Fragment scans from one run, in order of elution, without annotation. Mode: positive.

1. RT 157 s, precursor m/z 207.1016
Dominant, above 40% of base peak: m/z 176.0830
Intermediate, 10-40%: m/z 184.9691 / 207.1014
Minor, below 10%: m/z 151.0749 / 161.0594 / 174.9855 / 175.0754 / 177.0885 / 192.0778

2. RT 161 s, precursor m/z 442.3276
Dominant, above 40% of base peak: m/z 114.0914
Intermediate, 10-40%: m/z 228.1591 / 245.1856 / 341.2424
Minor, below 10%: m/z 63.9928 / 132.1017 / 209.1642 / 227.1749 / 340.2593 / 358.2694

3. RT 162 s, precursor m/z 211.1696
Dominant, above 40% of base peak: m/z 71.0499 / 107.0860
Intermediate, 10-40%: m/z 81.0340 / 81.0705 / 95.0860 / 105.0702 / 135.1171 / 175.1484 / 187.9169 / 188.9251

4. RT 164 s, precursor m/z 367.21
Dominant, above 40% of base peak: m/z 367.2094
Intermediate, 10-40%: m/z 114.0914
Minor, below 10%: m/z 76.9827 / 186.0821 / 248.7365 / 251.1239 / 302.8156

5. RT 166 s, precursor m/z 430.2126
Dominant, above 40% of base peak: m/z 255.1488 / 430.2119
Intermediate, 10-40%: m/z 176.0704
Minor, below 10%: m/z 256.1520

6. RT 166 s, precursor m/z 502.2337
Dominant, above 40% of base peak: m/z 311.1751 / 502.2332
Intermediate, 10-40%: m/z 162.0546 / 164.0339 / 192.0654 / 223.1227
Minor, below 10%: m/z 146.0604 / 293.1634 / 312.1783 / 458.2426

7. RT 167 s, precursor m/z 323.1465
Dominant, above 40% of base peak: m/z 323.1460
Intermediate, 10-40%: m/z 305.1171 / 306.2062
Minor, below 10%: m/z 90.8600 / 114.0913 / 228.9287 / 244.9719 / 245.9294 / 263.9409 / 296.1150

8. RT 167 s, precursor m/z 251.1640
Dominant, above 40% of base peak: m/z 137.0959
Intermediate, 10-40%: m/z 109.1010 / 119.0855 / 135.0799 / 173.1322 / 191.1427 / 205.1593 / 233.1531
Minor, below 10%: m/z 95.0859 / 251.1627

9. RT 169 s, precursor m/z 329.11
Dominant, above 40% of base peak: m/z 201.0657
Intermediate, 10-40%: m/z 202.0690 / 229.0606
Minor, below 10%: m/z 230.0639 / 329.1108

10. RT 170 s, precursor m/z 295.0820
Dominant, above 40% of base peak: m/z 234.9882 / 235.0598
Intermediate, 10-40%: m/z 207.0651 / 233.0808 / 249.0752
Minor, below 10%: m/z 216.9775 / 217.0489 / 221.0801 / 236.0639 / 277.0692

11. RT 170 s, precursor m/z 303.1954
Dominant, above 40% of base peak: m/z 161.0958 / 303.1946
Minor, below 10%: m/z 162.0991 / 285.1837

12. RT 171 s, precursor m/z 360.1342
Dominant, above 40% of base peak: m/z 148.0755 / 176.0704 / 185.0708 / 360.1336
Intermediate, 10-40%: m/z 148.0393 / 158.0598 / 342.1228
Minor, below 10%: m/z 130.0649

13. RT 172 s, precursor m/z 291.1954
Dominant, above 40% of base peak: m/z 79.0547 / 81.0703 / 109.0649 / 135.0804 / 149.0961 / 291.1917
Intermediate, 10-40%: m/z 67.0548 / 93.0702 / 119.0858 / 131.0856

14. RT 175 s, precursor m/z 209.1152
Dominant, above 40% of base peak: m/z 185.9282 / 203.9381
Intermediate, 10-40%: m/z 184.9690 / 185.9658 / 186.9267 / 194.0937 / 209.1161
Minor, below 10%: m/z 117.9593 / 168.9164 / 181.0860

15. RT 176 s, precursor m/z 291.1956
Dominant, above 40% of base peak: m/z 81.0703 / 107.0859 / 109.0651 / 119.0855 / 131.0857 / 135.0804 / 145.1010 / 273.1841 / 291.1952
Intermediate, 10-40%: m/z 147.0804

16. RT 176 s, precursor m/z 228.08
Dominant, above 40% of base peak: m/z 113.9640 / 223.0756
Intermediate, 10-40%: m/z 72.9376 / 131.9743 / 195.0805 / 205.0650
Minor, below 10%: m/z 55.9350 / 90.9482 / 113.9762 / 131.9868

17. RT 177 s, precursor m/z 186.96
Dominant, above 40% of base peak: m/z 55.9351 / 121.0047 / 128.9509 / 130.0099 / 152.0411 / 161.0463 / 163.9400
Intermediate, 10-40%: m/z 88.0220 / 105.9351 / 135.9454

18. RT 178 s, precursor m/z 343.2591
Dominant, above 40% of base peak: m/z 114.0915
Intermediate, 10-40%: m/z 98.0967 / 228.1592
Minor, below 10%: m/z 132.1016 / 137.0597 / 211.1806 / 227.1744 / 245.1851

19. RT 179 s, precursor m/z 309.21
Dominant, above 40% of base peak: m/z 290.2109
Intermediate, 10-40%: m/z 291.2148
Minor, below 10%: m/z 81.0703 / 262.2156

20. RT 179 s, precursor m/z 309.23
Dominant, above 40% of base peak: m/z 290.2110
Intermediate, 10-40%: m/z 291.2145
Minor, below 10%: m/z 81.0704 / 262.2162

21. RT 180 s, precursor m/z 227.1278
Dominant, above 40% of base peak: m/z 95.0859 / 135.1167 / 163.1116
Intermediate, 10-40%: m/z 81.0703 / 83.0858 / 93.0702 / 107.0860 / 121.1013 / 145.1008 / 167.0038

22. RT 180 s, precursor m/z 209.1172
Dominant, above 40% of base peak: m/z 79.0547 / 81.0703 / 93.0702 / 95.0858 / 107.0858 / 135.1168 / 145.1011 / 163.1116
Intermediate, 10-40%: m/z 55.0549 / 67.0548

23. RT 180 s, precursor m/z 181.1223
Dominant, above 40% of base peak: m/z 79.0548 / 81.0704 / 93.0702 / 95.0859 / 107.0857 / 121.1013 / 135.1168 / 145.1011 / 163.1116
Intermediate, 10-40%: m/z 55.0549

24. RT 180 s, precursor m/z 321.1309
Dominant, above 40% of base peak: m/z 321.1304
Intermediate, 10-40%: m/z 263.0360 / 281.0461 / 299.0580
Minor, below 10%: m/z 138.1244 / 166.9801 / 166.9952 / 189.0355 / 195.0104

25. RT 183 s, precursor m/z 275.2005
Dominant, above 40% of base peak: m/z 105.0702 / 119.0858 / 133.1011 / 147.1166 / 275.1998
Intermediate, 10-40%: m/z 81.0701 / 91.0544 / 95.0857 / 145.1012 / 161.1319

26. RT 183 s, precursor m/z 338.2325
Dominant, above 40% of base peak: m/z 306.2059
Intermediate, 10-40%: m/z 288.1949
Minor, below 10%: m/z 307.2093

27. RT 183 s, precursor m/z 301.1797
Dominant, above 40% of base peak: m/z 161.0959 / 283.1686 / 301.1794
Intermediate, 10-40%: m/z 62.0191
Minor, below 10%: m/z 69.0339 / 109.1011 / 157.1015 / 284.1713

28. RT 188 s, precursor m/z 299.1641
Dominant, above 40% of base peak: m/z 213.0909
Intermediate, 10-40%: m/z 185.0966 / 239.1428 / 253.1589 / 255.1380 / 281.1534 / 299.1635
Minor, below 10%: m/z 114.0915 / 183.1177 / 237.1267

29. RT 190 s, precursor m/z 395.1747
Dominant, above 40% of base peak: m/z 98.0967 / 311.1168
Intermediate, 10-40%: m/z 182.1537

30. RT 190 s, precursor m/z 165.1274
Dominant, above 40% of base peak: m/z 81.0703 / 105.0701 / 121.1012 / 147.1167 / 165.1273
Intermediate, 10-40%: m/z 91.0546 / 93.0703 / 115.9642 / 119.0856 / 142.9669

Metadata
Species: Euphorbiaceae
Instrument: Q-Exactive Plus
Preparation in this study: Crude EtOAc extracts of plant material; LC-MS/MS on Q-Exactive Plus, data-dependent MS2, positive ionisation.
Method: Q-Exactive Plus, ddMS2, positive mode
Material: plant crude extract
Extract: ethyl acetate
Setting: New Caledonia
Data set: New Caledonian Euphorbiaceae part2
MassIVE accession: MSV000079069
